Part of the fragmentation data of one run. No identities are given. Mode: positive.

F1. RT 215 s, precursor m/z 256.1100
m/e          abundance
-------------------------
57.0706      13
69.0706      14
98.8934      5
114.0724     100

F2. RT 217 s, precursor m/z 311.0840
m/e          abundance
-------------------------
81.0702      100
83.0609      96
93.0702      96
95.0856      75
99.0443      73
119.0857     66
121.0285     66
123.0803     70
123.1170     67
125.0961     87
134.0625     62
141.0906     68
269.7155     66
275.2002     83
293.1737     66

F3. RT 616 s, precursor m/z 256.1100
m/e          abundance
-------------------------
51.9150      96
64.0962      92
127.9791     90
145.0774     100
228.7511     94

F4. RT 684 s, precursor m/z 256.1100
m/e          abundance
-------------------------
58.2392      18
65.5111      18
70.1255      100
72.1186      16
96.6186      41
112.6916     16
200.2548     22
238.4294     16

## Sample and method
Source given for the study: chemicals
Instrument: Q Exactive Plus
Preparation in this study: Compound spotted (50 uL, 10 uM), swabbed, extracted immediately in 50% ethanol; LC-MS on Q Exactive Plus, positive mode.
Sample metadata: treatment: carnitine spot, 10 uM; method: positive mode, Q Exactive Plus; material: skin swab extract; setting: one swab; extract: 50% ethanol
Study: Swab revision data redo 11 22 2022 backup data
